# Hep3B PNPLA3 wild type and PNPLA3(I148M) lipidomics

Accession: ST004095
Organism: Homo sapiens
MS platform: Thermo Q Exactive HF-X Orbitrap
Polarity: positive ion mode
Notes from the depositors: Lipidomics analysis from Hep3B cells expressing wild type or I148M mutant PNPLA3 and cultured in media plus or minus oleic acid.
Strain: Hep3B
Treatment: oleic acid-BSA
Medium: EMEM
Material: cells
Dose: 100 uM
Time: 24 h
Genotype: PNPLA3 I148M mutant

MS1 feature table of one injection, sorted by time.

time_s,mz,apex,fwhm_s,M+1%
1301,1743.631,7.5e6,4,126
1301,901.762,4.8e6,5,68
1301,937.863,4.5e6,4,-
1301,888.528,2.5e6,4,-
1301,873.237,2.4e6,4,-
1301,1022.909,1.5e6,5,57
1301,877.805,1.2e6,4,-
1301,584.472,9.8e5,6,-
1301,1027.911,8.9e5,5,-
1302,920.863,6.6e6,5,-
1302,922.871,3.5e6,5,-
1302,746.657,3.3e6,8,-
1302,551.503,2.9e6,5,40
1302,540.447,1.0e6,26,-
1302,537.535,8.3e5,5,-
1302,1000.910,8.1e5,5,-
1302,313.143,7.3e5,8,-
1302,246.243,5.8e5,4,-
1303,758.681,5.0e6,6,64
1303,383.367,4.9e6,5,23
1303,663.608,4.0e6,4,-
1303,680.634,3.2e6,4,-
1303,1352.295,2.4e6,4,-
1303,565.566,8.6e5,6,-
1303,1332.235,3.3e6,4,-
1303,723.511,1.2e6,4,-
1304,674.671,4.7e6,4,-
1304,371.435,4.6e6,8,-
1304,367.285,4.6e6,8,-
1304,219.760,2.3e6,5,-
1304,368.280,1.6e6,9,-
1304,600.467,9.7e5,10,-
1305,217.195,5.7e6,7,21
1305,313.289,5.3e6,7,21
1305,261.257,5.0e6,7,-
1305,327.304,3.9e6,5,29
1305,245.226,3.9e6,6,-
1305,255.210,2.7e6,7,-
1305,724.660,1.6e6,7,-
1305,219.649,1.6e6,4,-
1305,249.257,1.5e6,6,-
1305,219.872,1.5e6,4,-
1305,231.210,1.4e6,9,-
1306,201.164,7.3e6,7,20
1306,219.211,6.5e6,6,14
1306,285.257,3.8e6,6,-
1306,214.467,3.8e6,6,-
1306,205.195,3.1e6,7,-
1306,299.273,3.0e6,7,-
1306,221.226,3.0e6,6,-
1306,235.242,2.2e6,6,-
1306,218.984,1.9e6,5,-
1306,737.695,1.8e6,6,-
1306,386.377,1.8e6,7,-
1306,219.096,1.6e6,5,-
1306,218.873,1.6e6,5,-
1306,367.336,9.8e5,12,-
1307,218.978,4.3e6,5,-
1307,651.607,4.1e6,6,66
1307,219.089,3.0e6,6,-
1307,218.866,2.7e6,5,61
1307,207.211,2.0e6,6,-
1307,271.242,1.9e6,7,-
1307,241.195,1.8e6,5,-
1307,329.803,1.2e6,5,-
1307,330.053,1.0e6,5,-
1308,673.589,3.3e6,6,31
1308,369.215,2.2e6,5,-
1308,1305.337,1.5e6,5,-
1308,372.447,1.2e6,8,-
1309,1324.179,4.3e6,4,104
1310,745.656,7.7e6,203,-
1310,1997.857,2.4e6,7,-
1310,998.910,2.0e6,9,77
1310,967.879,1.2e6,9,-
1311,1062.941,6.4e6,4,89
1311,1333.250,4.1e6,4,84
1311,1277.195,2.0e6,3,-
1311,680.480,1.8e6,16,-
1311,890.853,1.3e6,6,-
1311,725.613,1.0e6,11,-
1311,925.818,9.9e5,4,-
1312,1397.281,3.2e6,4,100
1312,1300.262,3.0e6,4,110
1312,1958.836,1.5e6,4,-
1312,703.654,9.1e5,30,-
1312,1036.925,7.3e6,8,69
1312,1034.911,4.9e6,5,77
1312,1931.817,4.4e6,4,166
1312,663.453,4.3e6,42,-
1312,1897.744,3.6e6,4,83
1312,1896.766,2.7e6,4,-
1312,1272.155,2.5e6,4,102
1312,210.306,2.1e6,4,-
1312,210.194,1.5e6,4,-
1312,993.935,1.4e6,4,-
1312,1423.295,1.1e6,4,99
1312,591.571,1.0e6,4,-
1312,584.473,9.3e5,193,-
1312,452.394,8.8e5,100,-
1312,571.461,7.1e5,35,-
1313,729.655,4.3e6,6,66
1313,1996.854,3.5e6,7,-
1313,864.839,2.5e6,6,61
1313,301.289,2.4e6,5,26
1313,313.321,2.2e6,206,-
1313,767.609,1.9e6,4,-
1313,1995.849,1.5e6,7,-
1313,1290.210,1.0e6,4,111
1313,1998.860,1.0e6,5,-
1313,420.332,7.5e5,13,-
1313,204.098,7.3e5,199,-
1313,400.321,6.5e5,22,-
1313,743.640,5.6e5,21,-
1314,1376.216,1.6e6,4,66
1314,723.511,1.3e6,21,48
1314,512.416,9.0e5,191,-
1314,1613.499,7.6e5,5,-
1314,743.677,6.5e5,40,-
1315,1715.557,4.6e6,4,139
1315,1008.895,4.6e6,5,75
1315,1411.295,3.3e6,6,129
1315,997.058,1.8e6,4,-
1315,978.895,1.7e6,4,-
1315,659.598,1.3e6,9,43
1315,285.242,8.7e5,66,-
1315,850.785,7.8e5,71,-
1315,686.657,7.8e5,9,-
1315,403.232,7.7e5,22,-
1315,637.624,6.4e5,26,-
1315,290.269,6.4e5,27,-
1315,384.347,5.9e5,14,-
1315,537.506,5.6e5,16,-
1315,640.584,5.1e5,9,-
1316,1042.935,7.2e6,5,74
1316,1007.840,6.7e6,5,57
1316,603.534,5.7e6,5,47
1316,1955.787,4.6e6,4,138
1316,1028.958,2.6e6,5,61
1316,996.041,2.5e6,5,-
1316,977.904,2.5e6,5,-
1316,684.612,2.1e6,192,-
1316,1027.936,1.4e6,4,-
1316,246.723,1.3e6,6,-
1316,1026.940,1.1e6,8,-
1316,838.821,1.1e6,4,-
1316,246.730,1.1e6,5,-
1316,246.974,9.0e5,5,-
1316,512.300,8.3e5,25,-
1316,930.847,7.4e5,51,-
1316,631.566,7.4e5,10,-
1316,468.389,6.9e5,190,-
1317,1929.773,5.4e6,4,151
1317,665.655,4.1e6,192,-
1317,214.469,1.7e6,11,-
1317,1386.284,1.2e6,4,-
1317,1400.296,9.0e5,7,-
1317,1385.284,8.4e5,4,-
1317,408.368,6.4e5,138,-
1318,1903.757,3.4e6,5,132
1318,577.518,3.1e6,6,50
1318,605.549,1.3e6,10,-
1318,240.219,8.6e5,7,-
1318,240.226,7.0e5,8,-
1318,240.470,6.5e5,6,-
1318,240.476,6.0e5,5,-
1319,1016.920,6.0e6,8,60
1319,371.368,4.3e6,4,-
1319,981.823,3.7e6,8,75
1319,952.241,1.3e6,4,54
1319,969.661,1.3e6,9,-
1319,1626.515,1.0e6,7,-
1319,1614.511,8.2e5,5,-
1319,1304.224,5.8e5,4,-
1320,1310.253,5.0e6,4,45
1320,1335.265,4.6e6,5,97
1320,1295.234,4.1e6,4,95
1320,670.651,2.1e6,4,-
1320,656.633,1.7e6,4,-
1320,1960.854,1.6e6,4,-
1320,526.431,1.6e6,193,-
1320,904.827,1.4e6,32,-
1320,1947.846,1.3e6,4,-
1320,397.383,1.1e6,6,-
1320,1599.496,1.1e6,5,128
1320,551.503,1.0e6,4,-
1320,537.535,9.8e5,190,-
1320,1973.865,9.6e5,4,-
1320,1306.235,8.2e5,4,-
1320,394.353,7.6e5,145,-
1320,878.812,6.4e5,24,-
1320,261.257,5.5e5,4,-
1321,1321.249,7.1e6,4,107
1321,661.612,6.8e6,8,40
1321,1347.265,4.9e6,4,96
1321,633.581,1.9e6,6,24
1321,384.326,1.1e6,189,-
1321,600.468,9.7e5,191,-
1321,639.582,8.9e5,12,-
1321,1987.874,8.4e5,4,-
1321,970.678,7.5e5,6,-
1321,233.226,5.5e5,5,-
1321,665.598,3.6e6,193,-
1321,718.646,2.2e6,190,58
1321,668.617,1.8e6,187,-
1321,1878.742,1.7e6,7,67
1321,1425.314,1.2e6,4,79
1321,952.254,9.6e5,4,-
1321,727.670,5.8e5,11,-
1321,273.257,5.8e5,4,-
1321,942.843,5.1e5,5,-
1322,1437.311,4.5e6,4,117
1322,777.652,3.8e6,5,52
1322,1527.359,3.2e6,4,95
1322,1689.540,1.7e6,5,105
1322,565.566,1.1e6,190,38
1322,540.447,1.1e6,192,-
1322,793.625,1.0e6,6,-
1322,926.582,9.9e5,5,-
1322,943.291,9.4e5,5,-
1322,828.723,7.0e5,4,-
1322,935.971,6.8e5,4,-
1322,927.571,5.8e5,6,-
1322,944.307,5.7e5,4,-
1322,989.861,5.3e5,4,-
1322,1742.575,5.1e5,5,-
1323,990.905,3.7e6,6,67
1323,955.808,2.5e6,8,63
1323,1553.376,1.6e6,4,96
1323,700.607,1.5e6,192,-
1323,1717.564,1.4e6,4,42
1323,338.341,1.4e6,188,-
1323,1851.729,9.1e5,6,120
1323,717.613,9.1e5,21,-
1323,1464.330,7.8e5,4,-
1323,383.330,7.5e5,10,-
1323,504.040,6.7e5,18,-
1323,852.799,5.4e5,32,-
1324,1064.957,5.3e6,6,78
1324,666.602,1.7e6,191,-
1324,760.696,1.3e6,9,-
1324,877.804,1.3e6,66,-
1324,803.667,1.1e6,5,-
1325,1038.941,4.2e6,12,80
1325,683.608,4.2e6,189,-
1325,635.597,3.5e6,6,45
1325,607.566,2.6e6,5,41
1325,734.680,2.0e6,5,51
1325,579.535,1.6e6,5,40
1325,917.873,6.5e5,5,-
1326,913.819,6.8e6,5,75
1326,965.898,1.8e6,5,-
1326,929.792,1.8e6,5,62
1326,669.626,9.4e5,183,-
1326,496.421,8.5e5,192,-
1326,1825.712,6.6e5,4,173
1326,1022.913,5.8e5,3,-
1327,985.881,2.0e6,174,-
1327,1024.926,1.5e6,7,64
1327,1006.887,1.4e6,4,-
1327,748.697,1.2e6,5,64
1327,713.655,8.5e5,190,-
1327,702.539,8.5e5,191,-
1327,663.640,8.4e5,36,-
1327,1051.948,7.3e5,5,-
1327,1284.237,7.1e5,4,-
1327,549.486,6.0e5,12,-
1328,876.801,1.6e6,100,-
1328,1005.883,1.3e6,4,-
1328,1027.939,1.1e6,6,-
1328,352.246,8.6e5,189,-
1328,656.634,8.3e5,5,-
1328,1056.952,7.2e5,5,80
1328,1050.943,6.2e5,12,-
1329,1295.234,2.9e6,5,112
1329,1300.188,5.4e5,10,-
1329,979.866,2.1e6,7,63
1329,1361.281,1.3e6,4,114
1329,1030.936,8.2e5,6,79
1330,1026.940,9.5e5,9,-
1330,944.899,7.8e5,7,62
1330,848.770,5.6e5,84,-
1331,1090.973,2.4e6,6,77
1331,953.850,9.0e5,6,76
1331,1004.921,6.0e5,5,-
1332,969.899,1.1e6,7,-
1333,998.912,8.4e5,6,78
1333,675.626,6.6e5,9,-
1334,746.658,4.2e6,181,25
1334,918.884,3.9e6,6,78
1334,419.315,3.4e6,115,29
1334,438.379,8.3e5,191,-
1334,717.592,7.9e5,5,-
1334,942.885,5.9e5,5,-
1334,738.711,5.9e5,5,-
1334,786.712,5.9e5,8,71
1335,1358.271,4.6e6,5,103
1335,1380.245,3.7e6,7,128
1335,1351.290,1.7e6,5,-
1335,219.211,1.6e6,5,-
1335,679.637,1.5e6,6,67
1335,371.436,1.5e6,5,-
1335,217.195,1.4e6,5,-
1335,214.465,9.9e5,9,-
1335,509.475,7.4e5,61,37
1335,260.245,6.6e5,5,-
1335,392.288,5.8e5,8,-
1335,221.226,5.4e5,5,-
1335,399.250,5.3e5,45,-
1335,565.538,5.0e5,8,-
1336,243.211,3.7e6,5,20
1336,257.226,3.2e6,5,20
1336,215.179,2.5e6,5,14
1336,287.273,2.3e6,5,-
1336,259.242,2.1e6,5,-
1336,273.257,2.1e6,5,-
1336,247.242,2.0e6,5,-
1336,229.195,1.6e6,5,-
1336,752.691,1.5e6,6,61
1336,201.164,1.4e6,5,-
1336,203.179,1.4e6,5,-
1336,367.284,1.4e6,5,-
1336,233.226,1.3e6,5,-
1336,261.258,1.3e6,5,-
1336,1027.911,9.4e5,172,-
1336,313.289,8.9e5,7,-
1336,245.226,8.3e5,6,-
1336,1396.226,8.1e5,5,102
1336,739.704,7.8e5,23,-
1336,1390.331,7.3e5,5,-
1336,672.525,7.0e5,167,-
1336,255.211,6.2e5,5,-
1336,327.304,5.9e5,5,-
1336,235.242,5.8e5,4,-
1336,285.257,5.5e5,5,-
1336,205.195,5.5e5,5,-
1336,299.273,5.4e5,5,-
1336,665.460,5.4e5,19,-
1337,619.602,1.8e6,8,40
1337,1693.574,1.7e6,5,104
1337,1431.333,6.6e5,11,82
1338,892.868,5.9e6,5,62
1338,1401.312,4.8e6,5,117
1338,722.680,4.7e6,5,72
1339,922.879,7.5e6,5,60
1339,1064.957,4.0e6,5,85
1339,1035.873,1.8e6,5,62
1339,715.661,1.8e6,6,52
1339,1036.926,1.2e6,5,95
1340,1019.897,6.8e6,4,67
1340,1041.957,4.9e6,6,72
1340,1070.968,2.3e6,4,69
1340,1453.342,1.5e6,5,118
1340,593.587,1.4e6,6,45
1340,1668.565,7.3e5,4,-
1340,605.549,7.1e5,5,-
1340,753.651,6.5e5,5,-
1340,1024.463,6.2e5,5,-
1340,1056.986,5.7e5,4,-
1340,1038.941,5.0e6,7,75
1340,866.853,2.8e6,5,56
1340,1046.960,1.0e6,4,-
1341,1349.281,3.5e6,5,95
1341,760.584,9.2e5,168,-
1341,1531.391,9.2e5,3,134
1341,795.642,6.3e5,5,62
1341,1747.612,5.5e5,4,-
1341,661.613,5.5e5,7,61
1342,1427.327,7.1e6,5,102
1342,779.667,2.3e6,5,43
1342,970.856,1.0e6,4,71
1342,1432.281,6.7e5,4,90
1342,1028.912,6.3e5,7,-
1342,681.594,6.2e5,184,-
1342,579.534,5.1e5,5,-
1343,259.242,1.3e6,6,-
1343,1005.857,1.1e6,9,73
1343,256.263,8.8e5,75,-
1343,214.468,7.7e5,13,-
1343,273.257,7.4e5,8,-
1343,1380.295,5.3e5,4,-
1344,723.601,5.8e6,155,50
1344,1306.238,5.2e6,5,93
1344,800.727,4.3e6,6,71
1344,1328.218,3.2e6,6,110
1344,243.211,1.9e6,5,28
1344,1980.839,1.8e6,6,128
1344,391.284,1.6e6,21,-
1344,287.273,1.4e6,6,-
1344,313.143,1.2e6,125,29
1344,372.361,8.7e5,5,-
1344,1021.965,8.1e5,4,80
1344,219.649,7.4e5,4,-
1344,737.696,6.3e5,4,-
1344,708.609,6.0e5,39,-
1344,219.761,5.1e5,4,-
1345,1641.543,1.6e6,6,115
1345,739.573,6.4e5,35,-
1346,1012.926,5.2e6,5,78
1346,383.367,2.0e6,10,31
